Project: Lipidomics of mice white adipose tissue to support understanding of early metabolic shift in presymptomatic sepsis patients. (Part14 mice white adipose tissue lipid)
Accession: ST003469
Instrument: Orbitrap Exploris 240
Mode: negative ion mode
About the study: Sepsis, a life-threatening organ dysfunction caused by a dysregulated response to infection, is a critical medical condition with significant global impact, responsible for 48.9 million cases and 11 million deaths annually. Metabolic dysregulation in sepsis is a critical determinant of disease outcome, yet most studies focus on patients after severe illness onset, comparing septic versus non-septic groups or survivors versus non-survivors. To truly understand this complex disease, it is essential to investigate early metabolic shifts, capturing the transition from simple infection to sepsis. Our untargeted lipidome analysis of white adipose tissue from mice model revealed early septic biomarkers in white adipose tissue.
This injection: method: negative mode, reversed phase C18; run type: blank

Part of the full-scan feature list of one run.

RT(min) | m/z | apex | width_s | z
10.26 | 680.756 | 2.3e4 | 18 | -
10.28 | 619.223 | 3.2e4 | 11 | -
10.29 | 686.773 | 3.4e4 | 20 | -
10.29 | 569.846 | 3.2e4 | 41 | -
10.29 | 306.919 | 3.0e4 | 28 | -
10.29 | 748.744 | 2.8e4 | 8 | -
10.29 | 328.880 | 2.2e4 | 10 | -
10.30 | 988.047 | 2.7e4 | 5 | -
10.30 | 589.833 | 2.6e4 | 5 | -
10.30 | 305.900 | 2.2e4 | 9 | -
10.31 | 204.957 | 3.1e4 | 49 | -
10.32 | 712.775 | 2.3e4 | 20 | -
10.33 | 227.796 | 2.6e4 | 5 | -
10.33 | 356.911 | 2.2e4 | 9 | -
10.35 | 768.791 | 3.6e4 | 104 | -
10.35 | 774.808 | 2.6e4 | 18 | -
10.35 | 281.854 | 2.5e4 | 12 | -
10.38 | 203.060 | 2.7e4 | 15 | -
10.38 | 693.790 | 2.3e4 | 14 | -
10.40 | 234.158 | 2.3e4 | 36 | -
10.40 | 201.822 | 2.2e4 | 34 | -
10.41 | 460.876 | 2.2e4 | 6 | -
10.42 | 238.858 | 2.4e4 | 15 | -
10.43 | 437.814 | 2.4e4 | 28 | -
10.44 | 525.866 | 2.7e4 | 16 | -
10.44 | 520.832 | 2.4e4 | 40 | -
10.44 | 207.830 | 2.3e4 | 6 | -
10.45 | 366.906 | 5.0e4 | 3 | -
10.45 | 262.858 | 4.8e4 | 3 | -
10.45 | 227.796 | 3.7e4 | 3 | -
10.45 | 304.870 | 3.4e4 | 5 | -
10.45 | 252.917 | 3.1e4 | 6 | -
10.45 | 342.825 | 2.8e4 | 21 | -
10.45 | 233.930 | 2.7e4 | 7 | -
10.45 | 367.907 | 2.6e4 | 16 | -
10.45 | 448.100 | 2.2e4 | 22 | -
10.46 | 277.821 | 3.7e4 | 15 | -
10.46 | 450.844 | 2.5e4 | 24 | -
10.46 | 504.804 | 2.3e4 | 11 | -
10.47 | 492.832 | 2.5e4 | 24 | -
10.47 | 329.085 | 2.3e4 | 16 | -
10.48 | 439.888 | 3.4e4 | 18 | -
10.51 | 248.849 | 2.7e4 | 19 | -
10.51 | 609.827 | 2.4e4 | 9 | -
10.52 | 204.940 | 3.2e4 | 41 | -
10.55 | 1142.086 | 2.3e4 | 6 | -
10.56 | 686.773 | 2.3e4 | 12 | -
10.57 | 563.832 | 2.3e4 | 13 | -
10.58 | 722.795 | 4.3e4 | 7 | -
10.58 | 1025.253 | 3.8e4 | 11 | -
10.58 | 247.840 | 3.1e4 | 75 | -
10.58 | 635.759 | 2.9e4 | 20 | -
10.62 | 1026.254 | 3.7e4 | 9 | 1
10.62 | 305.899 | 2.2e4 | 18 | -
10.63 | 324.882 | 2.3e4 | 40 | -
10.66 | 411.881 | 2.2e4 | 27 | -
10.69 | 680.756 | 3.3e4 | 24 | -
10.72 | 573.789 | 2.6e4 | 20 | -
10.73 | 686.773 | 3.0e4 | 26 | -
10.74 | 564.148 | 2.2e4 | 14 | -
10.74 | 462.879 | 2.2e4 | 42 | -
10.75 | 331.979 | 2.2e4 | 30 | -
10.76 | 500.141 | 2.3e4 | 23 | -
10.77 | 457.879 | 3.5e4 | 54 | -
10.78 | 328.881 | 2.7e4 | 38 | -
10.79 | 755.761 | 2.9e4 | 22 | -
10.79 | 628.806 | 2.8e4 | 25 | -
10.80 | 306.919 | 2.5e4 | 23 | -
10.80 | 222.028 | 2.3e4 | 24 | -
10.80 | 207.830 | 2.2e4 | 22 | -
10.83 | 617.227 | 3.2e4 | 24 | -
10.83 | 309.870 | 2.2e4 | 7 | -
10.84 | 603.809 | 3.1e4 | 59 | -
10.84 | 354.913 | 3.0e4 | 26 | -
10.86 | 204.980 | 2.3e4 | 18 | -
10.87 | 635.758 | 3.0e4 | 4 | -
10.87 | 304.903 | 2.4e4 | 12 | -
10.87 | 671.797 | 2.3e4 | 7 | -
10.87 | 254.917 | 2.3e4 | 7 | -
10.88 | 211.831 | 3.6e4 | 9 | -
10.88 | 450.844 | 2.7e4 | 11 | -
10.88 | 641.779 | 2.4e4 | 7 | -
10.88 | 212.929 | 2.3e4 | 37 | -
10.89 | 312.739 | 2.5e4 | 16 | -
10.89 | 342.825 | 2.4e4 | 12 | -
10.89 | 356.911 | 2.3e4 | 7 | -
10.89 | 506.133 | 2.2e4 | 5 | -
10.90 | 227.796 | 4.3e4 | 6 | -
10.90 | 389.891 | 3.3e4 | 32 | -
10.91 | 238.932 | 2.6e4 | 9 | -
10.91 | 564.830 | 2.3e4 | 57 | -
10.93 | 458.129 | 2.3e4 | 18 | -
10.94 | 244.849 | 2.3e4 | 22 | -
10.94 | 280.825 | 2.3e4 | 28 | -
10.95 | 384.875 | 3.4e4 | 56 | -
10.95 | 774.808 | 2.7e4 | 20 | -
10.96 | 248.849 | 2.9e4 | 26 | -
10.96 | 299.919 | 2.6e4 | 45 | -
10.96 | 566.773 | 2.6e4 | 5 | -
10.96 | 367.907 | 2.4e4 | 50 | -
10.96 | 227.932 | 2.4e4 | 16 | -
10.96 | 436.816 | 2.3e4 | 12 | -
10.96 | 332.796 | 2.2e4 | 6 | -
10.97 | 361.889 | 3.3e4 | 11 | -
10.97 | 354.913 | 3.0e4 | 20 | -
10.97 | 206.966 | 2.6e4 | 5 | -
10.98 | 247.983 | 2.5e4 | 46 | -
10.98 | 371.840 | 2.5e4 | 9 | -
10.98 | 514.833 | 2.3e4 | 14 | -
10.98 | 379.156 | 2.2e4 | 30 | -
10.98 | 712.775 | 2.2e4 | 20 | -
10.99 | 437.848 | 2.3e4 | 5 | -
10.99 | 257.768 | 2.3e4 | 10 | -
11.00 | 520.832 | 2.8e4 | 8 | -
11.01 | 207.830 | 2.4e4 | 5 | -
11.01 | 312.856 | 2.3e4 | 15 | -
11.01 | 243.947 | 2.3e4 | 23 | -
11.02 | 420.068 | 3.1e4 | 5 | -
11.02 | 515.115 | 2.6e4 | 14 | -
11.02 | 306.919 | 2.6e4 | 16 | -
11.04 | 208.937 | 2.5e4 | 25 | -
11.04 | 238.858 | 2.5e4 | 32 | -
11.04 | 355.855 | 2.4e4 | 3 | -
11.05 | 236.759 | 2.7e4 | 18 | -
11.05 | 201.822 | 2.5e4 | 8 | -
11.05 | 443.831 | 2.4e4 | 3 | -
11.05 | 576.175 | 2.4e4 | 5 | -
11.06 | 644.786 | 3.2e4 | 20 | -
11.06 | 693.791 | 3.1e4 | 14 | -
11.06 | 563.833 | 2.9e4 | 14 | -
11.06 | 238.871 | 2.4e4 | 7 | -
11.08 | 204.940 | 3.3e4 | 69 | -
11.08 | 212.929 | 2.6e4 | 5 | -
11.09 | 272.959 | 2.7e4 | 7 | -
11.10 | 680.757 | 3.3e4 | 34 | -
11.10 | 635.759 | 2.7e4 | 58 | -
11.10 | 206.966 | 2.4e4 | 5 | -
11.10 | 258.916 | 2.4e4 | 13 | -
11.11 | 628.807 | 3.1e4 | 47 | -
11.13 | 748.744 | 2.7e4 | 5 | -
11.14 | 309.174 | 2.8e4 | 49 | -
11.16 | 573.789 | 3.0e4 | 27 | -
11.16 | 417.077 | 2.3e4 | 15 | -
11.16 | 572.792 | 2.2e4 | 5 | -
11.18 | 608.193 | 3.6e4 | 22 | -
11.18 | 508.816 | 2.9e4 | 7 | -
11.18 | 576.176 | 2.4e4 | 7 | -
11.18 | 329.085 | 2.4e4 | 14 | -
11.20 | 312.856 | 2.3e4 | 34 | -
11.20 | 603.810 | 2.3e4 | 7 | -
11.20 | 251.787 | 2.3e4 | 17 | -
11.20 | 566.774 | 2.2e4 | 10 | -
11.21 | 234.912 | 2.4e4 | 83 | -
11.22 | 213.871 | 3.4e4 | 17 | -
11.22 | 525.866 | 2.7e4 | 32 | -
11.22 | 842.732 | 2.6e4 | 7 | -
11.22 | 492.831 | 2.4e4 | 13 | -
11.22 | 304.903 | 2.2e4 | 7 | -
11.23 | 281.854 | 3.0e4 | 5 | -
11.23 | 319.889 | 3.0e4 | 13 | -
11.23 | 479.800 | 3.0e4 | 24 | -
11.23 | 641.778 | 2.8e4 | 9 | -
11.23 | 298.156 | 2.8e4 | 23 | -
11.23 | 755.761 | 2.3e4 | 22 | -
11.24 | 506.132 | 3.2e4 | 20 | -
11.25 | 774.808 | 3.9e4 | 18 | -
11.25 | 379.156 | 2.3e4 | 15 | -
11.25 | 201.822 | 2.3e4 | 4 | -
11.27 | 204.957 | 2.7e4 | 46 | -
11.27 | 254.924 | 2.2e4 | 42 | -
11.28 | 328.881 | 2.4e4 | 11 | -
11.29 | 458.861 | 2.8e4 | 26 | -
11.29 | 706.759 | 2.2e4 | 3 | -
11.31 | 748.744 | 3.4e4 | 10 | -
11.31 | 417.077 | 2.3e4 | 9 | -
11.31 | 393.172 | 2.2e4 | 7 | -
11.31 | 227.932 | 2.2e4 | 7 | -
11.32 | 625.803 | 4.4e4 | 35 | -
11.32 | 671.796 | 2.6e4 | 9 | -
11.33 | 551.800 | 4.4e4 | 10 | -
11.33 | 320.876 | 2.5e4 | 45 | -
11.33 | 223.848 | 2.5e4 | 9 | -
11.34 | 331.979 | 2.5e4 | 29 | -
11.34 | 514.833 | 2.4e4 | 17 | -
11.34 | 582.820 | 2.3e4 | 7 | -
11.34 | 411.881 | 2.3e4 | 5 | -
11.35 | 588.820 | 2.5e4 | 27 | -
11.35 | 696.795 | 2.3e4 | 3 | -
11.37 | 589.833 | 2.9e4 | 20 | -
11.37 | 836.779 | 2.4e4 | 14 | -
11.37 | 238.932 | 2.3e4 | 7 | -
11.38 | 644.788 | 3.5e4 | 27 | -
11.38 | 206.966 | 2.6e4 | 17 | -
11.39 | 301.944 | 2.3e4 | 7 | -
11.39 | 229.881 | 2.2e4 | 25 | -
11.39 | 587.836 | 2.2e4 | 10 | -
11.40 | 362.941 | 3.7e4 | 12 | -
11.40 | 634.822 | 3.5e4 | 9 | -
11.40 | 298.157 | 2.5e4 | 8 | -
11.41 | 513.169 | 3.1e4 | 124 | -
11.41 | 204.980 | 2.5e4 | 12 | -
11.41 | 258.916 | 2.4e4 | 8 | -
11.41 | 400.783 | 2.3e4 | 15 | -
11.43 | 254.917 | 2.5e4 | 18 | -
11.44 | 329.085 | 2.4e4 | 11 | -
11.45 | 243.947 | 2.2e4 | 21 | -
11.48 | 253.773 | 2.8e4 | 32 | -
11.48 | 291.200 | 2.6e4 | 21 | -
11.48 | 405.863 | 2.2e4 | 4 | -
11.49 | 393.171 | 2.4e4 | 7 | -
11.49 | 238.858 | 2.2e4 | 9 | -
11.50 | 712.772 | 2.9e4 | 21 | -
11.50 | 241.883 | 2.4e4 | 11 | -
11.51 | 214.783 | 2.4e4 | 9 | -
11.51 | 275.879 | 2.3e4 | 5 | -
11.52 | 354.913 | 2.8e4 | 34 | -
11.52 | 233.930 | 2.6e4 | 17 | -
11.52 | 666.060 | 2.4e4 | 7 | -
11.52 | 257.955 | 2.3e4 | 11 | -
11.52 | 609.827 | 2.2e4 | 7 | -
11.53 | 450.845 | 2.7e4 | 52 | -
11.53 | 306.919 | 2.6e4 | 42 | -
11.53 | 229.881 | 2.5e4 | 9 | -
11.53 | 712.839 | 2.3e4 | 12 | -
11.54 | 272.959 | 3.3e4 | 35 | -
11.54 | 631.818 | 2.9e4 | 70 | -
11.54 | 569.846 | 2.4e4 | 12 | -
11.55 | 500.141 | 2.2e4 | 19 | -
11.56 | 660.825 | 3.3e4 | 5 | -
11.56 | 603.809 | 3.1e4 | 17 | -
11.56 | 234.158 | 2.9e4 | 16 | -
11.56 | 304.903 | 2.5e4 | 13 | -
11.56 | 223.848 | 2.2e4 | 4 | -
11.58 | 393.171 | 2.5e4 | 29 | -
11.58 | 208.936 | 2.4e4 | 21 | -
11.58 | 371.840 | 2.3e4 | 8 | -
11.59 | 641.777 | 2.7e4 | 9 | -
11.61 | 443.831 | 2.8e4 | 11 | -
11.61 | 458.861 | 2.6e4 | 5 | -
11.61 | 517.833 | 2.6e4 | 14 | -
11.61 | 617.227 | 2.6e4 | 36 | -
11.61 | 466.160 | 2.3e4 | 7 | -
11.62 | 323.997 | 5.2e4 | 11 | -
11.62 | 262.857 | 4.6e4 | 5 | -
11.62 | 227.795 | 3.6e4 | 13 | -
11.62 | 342.825 | 3.1e4 | 23 | -
11.62 | 634.761 | 2.9e4 | 9 | -
11.62 | 367.907 | 2.8e4 | 13 | -
11.62 | 566.773 | 2.8e4 | 21 | -
11.62 | 478.817 | 2.7e4 | 4 | -
11.62 | 434.890 | 2.5e4 | 6 | -
11.63 | 686.772 | 3.0e4 | 30 | -
11.64 | 448.100 | 2.8e4 | 5 | -
11.65 | 514.833 | 2.4e4 | 11 | -
11.66 | 381.859 | 2.7e4 | 21 | -
11.66 | 320.876 | 2.2e4 | 24 | -
11.67 | 203.978 | 3.1e4 | 33 | -
11.67 | 436.877 | 2.7e4 | 4 | -
11.69 | 277.821 | 2.8e4 | 25 | -
11.69 | 500.141 | 2.6e4 | 8 | -
11.69 | 504.804 | 2.4e4 | 12 | -
11.69 | 441.891 | 2.4e4 | 7 | -
11.69 | 462.879 | 2.4e4 | 10 | -
11.70 | 491.830 | 3.0e4 | 41 | -
11.71 | 362.941 | 3.0e4 | 7 | -
11.73 | 379.156 | 2.8e4 | 25 | -
11.73 | 222.028 | 2.3e4 | 10 | -
11.73 | 525.866 | 2.3e4 | 15 | -
11.74 | 530.867 | 2.3e4 | 17 | -
11.75 | 280.905 | 2.6e4 | 12 | -
11.76 | 458.862 | 2.9e4 | 11 | -
11.76 | 504.863 | 2.4e4 | 8 | -
11.77 | 223.848 | 3.0e4 | 19 | -
11.77 | 436.817 | 2.6e4 | 5 | -
11.77 | 243.947 | 2.3e4 | 11 | -
11.78 | 448.100 | 2.8e4 | 15 | -
11.78 | 460.875 | 2.6e4 | 7 | -
11.80 | 238.858 | 3.3e4 | 3 | -
11.80 | 304.940 | 3.0e4 | 119 | -
11.80 | 621.789 | 2.9e4 | 26 | -
11.80 | 436.877 | 2.7e4 | 11 | -
11.80 | 492.831 | 2.5e4 | 17 | -
11.80 | 238.871 | 2.3e4 | 8 | -
11.81 | 576.802 | 3.3e4 | 27 | -
11.81 | 573.790 | 3.1e4 | 31 | -
11.81 | 506.132 | 2.4e4 | 33 | -
11.81 | 452.845 | 2.4e4 | 22 | -
11.83 | 582.881 | 2.2e4 | 13 | -
11.86 | 712.838 | 2.3e4 | 11 | -
11.87 | 768.791 | 3.7e4 | 12 | -
11.87 | 359.871 | 3.6e4 | 42 | -
11.87 | 712.774 | 3.3e4 | 21 | -
11.87 | 686.772 | 2.6e4 | 11 | -
11.88 | 569.846 | 2.6e4 | 46 | -
11.90 | 436.816 | 2.2e4 | 9 | -
11.91 | 716.778 | 2.5e4 | 4 | -
11.93 | 241.883 | 2.9e4 | 25 | -
11.93 | 257.768 | 2.6e4 | 19 | -
11.94 | 206.966 | 2.9e4 | 28 | -
11.94 | 258.916 | 2.6e4 | 29 | -
11.94 | 443.831 | 2.5e4 | 22 | -
11.94 | 308.935 | 2.4e4 | 18 | -
11.94 | 305.900 | 2.4e4 | 20 | -
11.95 | 525.866 | 3.1e4 | 3 | -
11.95 | 229.881 | 2.5e4 | 21 | -
11.95 | 454.135 | 2.3e4 | 12 | -
11.95 | 251.787 | 2.2e4 | 11 | -
11.97 | 247.840 | 2.5e4 | 43 | -
11.97 | 234.158 | 2.2e4 | 19 | -
11.98 | 384.875 | 2.7e4 | 11 | -
12.01 | 279.857 | 3.3e4 | 105 | -
12.01 | 686.773 | 2.7e4 | 11 | -
12.01 | 331.979 | 2.5e4 | 28 | -
12.01 | 257.954 | 2.2e4 | 6 | -
12.01 | 371.840 | 2.2e4 | 12 | -
12.02 | 436.877 | 2.8e4 | 12 | -
12.03 | 312.857 | 3.2e4 | 29 | -
12.03 | 233.931 | 2.9e4 | 18 | -
12.03 | 458.861 | 2.8e4 | 20 | -
12.03 | 836.778 | 2.6e4 | 8 | -
12.03 | 515.114 | 2.3e4 | 7 | -
12.04 | 693.791 | 2.6e4 | 11 | -
12.04 | 234.912 | 2.5e4 | 26 | -
12.04 | 603.809 | 2.5e4 | 19 | -
12.04 | 227.796 | 2.4e4 | 15 | -
12.05 | 201.822 | 2.6e4 | 9 | -
12.06 | 541.838 | 3.4e4 | 15 | -
12.06 | 277.821 | 2.8e4 | 31 | -
12.06 | 417.077 | 2.3e4 | 15 | -
12.07 | 755.760 | 2.9e4 | 26 | -
12.07 | 564.829 | 2.8e4 | 5 | -
12.07 | 238.858 | 2.4e4 | 38 | -
12.08 | 450.845 | 2.9e4 | 12 | -
12.08 | 634.761 | 2.3e4 | 21 | -
12.09 | 256.940 | 2.6e4 | 5 | -
12.11 | 306.859 | 2.7e4 | 11 | -
12.12 | 525.867 | 2.3e4 | 9 | -
12.13 | 443.832 | 2.4e4 | 5 | -
12.13 | 452.844 | 2.2e4 | 5 | -
12.13 | 656.808 | 2.2e4 | 3 | -
12.14 | 660.825 | 3.7e4 | 6 | -
12.14 | 213.870 | 3.1e4 | 24 | -
12.14 | 342.825 | 2.7e4 | 35 | -
12.14 | 236.759 | 2.3e4 | 15 | -
12.14 | 563.833 | 2.2e4 | 3 | -
12.15 | 367.907 | 3.5e4 | 21 | -
12.15 | 361.889 | 3.1e4 | 14 | -
12.16 | 223.899 | 2.9e4 | 70 | -
12.17 | 460.876 | 2.5e4 | 13 | -
12.17 | 299.919 | 2.2e4 | 13 | -
12.18 | 712.838 | 2.5e4 | 38 | -
12.18 | 684.826 | 2.4e4 | 8 | -
12.20 | 267.848 | 3.9e4 | 9 | -
12.20 | 774.809 | 3.2e4 | 17 | -
12.20 | 293.179 | 2.5e4 | 8 | -
12.20 | 305.900 | 2.4e4 | 15 | -
12.20 | 204.940 | 2.4e4 | 14 | -
12.22 | 258.916 | 2.9e4 | 8 | -
12.22 | 450.844 | 2.3e4 | 13 | -
12.22 | 790.783 | 2.2e4 | 6 | -
12.23 | 617.227 | 3.3e4 | 12 | -
12.24 | 492.831 | 2.5e4 | 15 | -
12.25 | 603.809 | 2.6e4 | 10 | -
12.25 | 696.793 | 2.5e4 | 3 | -
12.26 | 500.141 | 2.3e4 | 11 | -
12.27 | 306.919 | 3.0e4 | 32 | -
12.28 | 384.875 | 2.9e4 | 50 | -
12.28 | 257.768 | 2.2e4 | 13 | -
12.28 | 504.804 | 2.2e4 | 14 | -
12.30 | 693.790 | 3.0e4 | 16 | -
12.30 | 517.834 | 2.4e4 | 5 | -
12.30 | 258.916 | 2.3e4 | 11 | -
12.30 | 367.906 | 2.3e4 | 20 | -
12.31 | 544.184 | 2.7e4 | 5 | -
12.31 | 254.924 | 2.5e4 | 9 | -
12.33 | 443.831 | 2.9e4 | 18 | -
12.33 | 216.780 | 2.7e4 | 7 | -
12.33 | 227.796 | 2.5e4 | 4 | -
12.33 | 460.875 | 2.3e4 | 5 | -
12.33 | 506.131 | 2.2e4 | 7 | -
12.33 | 214.783 | 2.2e4 | 40 | -
12.34 | 582.881 | 2.3e4 | 7 | -
12.35 | 520.832 | 2.9e4 | 32 | -
12.35 | 680.757 | 2.5e4 | 12 | -
12.35 | 565.282 | 2.4e4 | 12 | -
12.35 | 238.932 | 2.4e4 | 18 | -
12.38 | 389.891 | 3.6e4 | 14 | -
12.38 | 631.818 | 3.4e4 | 31 | -
12.38 | 304.903 | 2.6e4 | 19 | -
12.38 | 748.744 | 2.5e4 | 17 | -
12.38 | 371.840 | 2.4e4 | 13 | -
12.38 | 308.936 | 2.4e4 | 38 | -
12.39 | 387.876 | 2.3e4 | 4 | -
12.41 | 560.819 | 4.5e4 | 8 | -
12.41 | 229.881 | 2.4e4 | 22 | -
12.41 | 247.840 | 2.4e4 | 46 | -
12.42 | 609.826 | 2.4e4 | 14 | -
12.42 | 348.879 | 2.4e4 | 9 | -
12.44 | 588.820 | 2.5e4 | 7 | -
12.44 | 436.877 | 2.5e4 | 21 | -
